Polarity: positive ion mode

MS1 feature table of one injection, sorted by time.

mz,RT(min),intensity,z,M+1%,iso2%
530.467,17.48,2.5e1,-,-,-
575.400,17.48,2.5e1,-,-,-
707.457,17.48,1.9e1,-,-,-
313.228,17.48,1.8e1,-,-,-
902.704,17.48,1.1e1,-,-,-
484.482,17.49,3.1e1,-,-,-
425.362,17.49,2.6e1,-,-,-
945.808,17.49,2.0e1,-,-,-
721.742,17.49,1.9e1,-,-,-
467.430,17.49,1.3e1,-,-,-
553.540,17.50,6.1e1,-,-,-
584.605,17.50,5.3e1,-,-,-
572.510,17.50,5.0e1,-,-,-
680.698,17.50,4.1e1,-,-,-
406.326,17.50,3.9e1,-,-,-
689.655,17.50,3.4e1,-,-,-
666.673,17.50,5.9e1,-,-,-
597.591,17.50,5.1e1,-,-,-
739.669,17.50,1.2e1,-,-,-
677.662,17.51,4.9e1,-,-,-
659.602,17.51,4.7e1,-,-,-
673.629,17.51,3.3e1,-,-,-
870.771,17.51,2.4e1,-,-,-
422.331,17.51,2.3e1,-,-,-
470.470,17.51,2.0e1,-,-,-
560.507,17.52,6.0e1,-,-,-
534.492,17.52,5.8e1,-,-,-
583.585,17.52,4.4e1,-,-,-
700.672,17.52,3.5e1,-,-,-
514.522,17.52,3.1e1,-,-,-
663.448,17.52,2.8e1,-,-,-
731.702,17.52,1.7e1,-,-,-
512.510,17.53,5.9e1,-,-,-
603.551,17.53,5.8e1,-,-,-
563.517,17.53,5.4e1,-,-,-
537.508,17.53,4.8e1,-,-,-
728.695,17.53,3.9e1,-,-,-
494.457,17.53,3.8e1,-,-,-
684.627,17.53,3.8e1,-,-,-
521.474,17.53,3.2e1,-,-,-
484.473,17.53,2.6e1,-,-,-
500.516,17.53,2.1e1,-,-,-
464.422,17.53,1.8e1,-,-,-
672.624,17.54,5.9e1,-,-,-
642.583,17.54,5.1e1,-,-,-
508.478,17.54,4.8e1,-,-,-
586.527,17.54,4.7e1,-,-,-
544.470,17.54,3.1e1,-,-,-
614.561,17.55,6.5e1,-,-,-
674.652,17.55,6.3e1,-,-,-
628.578,17.55,5.6e1,-,-,-
157.082,17.55,5.3e1,-,-,-
611.604,17.55,4.3e1,-,-,-
541.545,17.55,3.9e1,-,-,-
584.482,17.55,2.3e1,-,-,-
670.624,17.56,5.0e1,-,-,-
706.699,17.56,5.0e1,-,-,-
570.579,17.56,4.5e1,-,-,-
509.476,17.56,2.9e1,-,-,-
186.147,17.56,2.4e1,-,-,-
756.716,17.56,2.2e1,-,-,-
717.697,17.56,2.1e1,-,-,-
740.692,17.56,2.0e1,-,-,-
462.402,17.56,1.1e1,-,-,-
652.665,17.56,6.1e1,-,-,-
661.625,17.56,4.7e1,-,-,-
612.630,17.56,3.2e1,-,-,-
513.401,17.56,2.5e1,-,-,-
422.340,17.56,2.1e1,-,-,-
709.708,17.56,1.9e1,-,-,-
658.606,17.57,6.2e1,-,-,-
575.515,17.57,4.3e1,-,-,-
506.467,17.57,3.5e1,-,-,-
457.340,17.57,2.0e1,-,-,-
514.512,17.57,2.0e1,-,-,-
751.524,17.57,1.3e1,-,-,-
625.632,17.58,4.3e1,-,-,-
573.491,17.58,3.8e1,-,-,-
542.568,17.58,2.7e1,-,-,-
413.269,17.59,4.5e1,-,-,-
704.698,17.59,4.3e1,-,-,-
787.827,17.59,2.5e1,-,-,-
734.770,17.60,5.3e1,-,-,-
413.261,17.60,4.2e1,-,-,-
692.669,17.60,4.0e1,-,-,-
243.938,17.60,2.5e1,-,-,-
719.841,17.60,2.0e1,-,-,-
621.600,17.61,4.6e1,-,-,-
171.185,17.61,4.4e1,-,-,-
102.125,17.61,3.1e1,-,-,-
673.632,17.61,3.0e1,-,-,-
530.462,17.61,2.2e1,-,-,-
735.762,17.61,1.8e1,-,-,-
326.871,17.61,1.7e1,-,-,-
698.655,17.61,3.9e1,-,-,-
547.489,17.61,3.3e1,-,-,-
641.578,17.61,2.9e1,-,-,-
764.532,17.61,1.5e1,-,-,-
633.596,17.62,5.8e1,-,-,-
539.532,17.62,3.9e1,-,-,-
681.686,17.62,3.5e1,-,-,-
666.815,17.62,3.3e1,-,-,-
615.547,17.62,3.3e1,-,-,-
855.808,17.62,2.9e1,-,-,-
507.455,17.62,1.9e1,-,-,-
637.632,17.63,5.3e1,-,-,-
585.506,17.63,2.8e1,-,-,-
693.704,17.63,2.0e1,-,-,-
1074.735,17.64,4.4e1,-,-,-
1246.745,17.64,4.3e1,-,-,-
673.872,17.64,3.8e1,-,-,-
682.625,17.64,3.2e1,-,-,-
558.486,17.64,3.0e1,-,-,-
469.917,17.65,4.9e1,-,-,-
651.639,17.65,4.3e1,-,-,-
537.914,17.65,3.6e1,-,-,-
714.686,17.65,3.5e1,-,-,-
1013.795,17.65,3.5e1,-,-,-
741.859,17.65,3.5e1,-,-,-
1382.720,17.65,3.1e1,-,-,-
1450.698,17.65,2.6e1,-,-,-
773.783,17.65,2.4e1,-,-,-
598.827,17.65,2.0e1,-,-,-
944.778,17.65,1.9e1,-,-,-
1178.753,17.66,4.6e1,-,-,-
546.486,17.66,4.3e1,-,-,-
938.741,17.66,4.1e1,-,-,-
1314.725,17.66,4.1e1,-,-,-
809.845,17.66,4.1e1,-,-,-
447.898,17.66,3.8e1,-,-,-
839.818,17.66,2.4e1,-,-,-
841.796,17.66,1.9e1,-,-,-
443.322,17.66,1.8e1,-,-,-
1346.657,17.66,1.7e1,-,-,-
326.876,17.66,1.6e1,-,-,-
802.785,17.67,5.1e1,-,-,-
551.522,17.67,4.8e1,-,-,-
1178.773,17.67,4.3e1,-,-,-
541.537,17.67,3.1e1,-,-,-
762.779,17.67,2.0e1,-,-,-
685.441,17.67,5.2e1,-,-,-
665.652,17.67,5.0e1,-,-,-
556.569,17.67,3.7e1,-,-,-
698.637,17.67,3.3e1,-,-,-
687.646,17.67,2.6e1,-,-,-
623.618,17.68,5.4e1,-,-,-
612.633,17.68,5.1e1,-,-,-
532.480,17.68,4.4e1,-,-,-
605.897,17.68,3.9e1,-,-,-
741.863,17.68,3.5e1,-,-,-
1006.759,17.68,3.1e1,-,-,-
595.590,17.69,5.7e1,-,-,-
938.755,17.69,3.3e1,-,-,-
567.893,17.69,2.8e1,-,-,-
657.596,17.69,2.6e1,-,-,-
708.489,17.69,1.7e1,-,-,-
700.656,17.70,4.7e1,-,-,-
496.477,17.70,4.2e1,-,-,-
498.488,17.70,4.1e1,-,-,-
714.672,17.70,4.0e1,-,-,-
508.478,17.70,3.8e1,-,-,-
629.562,17.70,3.3e1,-,-,-
585.480,17.70,2.6e1,-,-,-
688.658,17.71,6.2e1,-,-,-
644.609,17.71,6.2e1,-,-,-
535.490,17.71,3.5e1,-,-,-
744.729,17.71,3.1e1,-,-,-
557.468,17.71,2.7e1,-,-,-
685.629,17.71,2.1e1,-,-,-
499.499,17.71,1.4e1,-,-,-
593.566,17.72,6.0e1,-,-,-
581.570,17.72,5.9e1,-,-,-
561.506,17.72,4.5e1,-,-,-
525.503,17.72,4.3e1,-,-,-
532.473,17.72,4.3e1,1,56,-
702.683,17.72,4.2e1,-,-,-
480.441,17.72,3.3e1,-,-,-
544.488,17.72,3.1e1,-,-,-
855.823,17.72,1.8e1,-,-,-
553.532,17.72,5.7e1,-,-,-
670.608,17.72,4.6e1,-,-,-
716.691,17.72,3.6e1,-,-,-
509.481,17.72,3.3e1,-,-,-
623.627,17.73,5.9e1,-,-,-
546.493,17.73,5.7e1,-,-,-
589.540,17.73,5.1e1,-,-,-
555.555,17.73,4.1e1,-,-,-
537.501,17.73,3.8e1,-,-,-
689.664,17.73,3.8e1,-,-,-
870.763,17.73,3.2e1,-,-,-
641.564,17.73,3.0e1,-,-,-
129.985,17.73,3.0e1,-,-,-
530.842,17.73,2.3e1,-,-,-
667.575,17.73,2.0e1,-,-,-
145.982,17.73,1.6e1,-,-,-
955.745,17.73,1.5e1,-,-,-
534.488,17.74,6.5e1,-,-,-
539.518,17.74,4.5e1,-,-,-
706.693,17.74,4.1e1,-,-,-
725.668,17.74,1.5e1,-,-,-
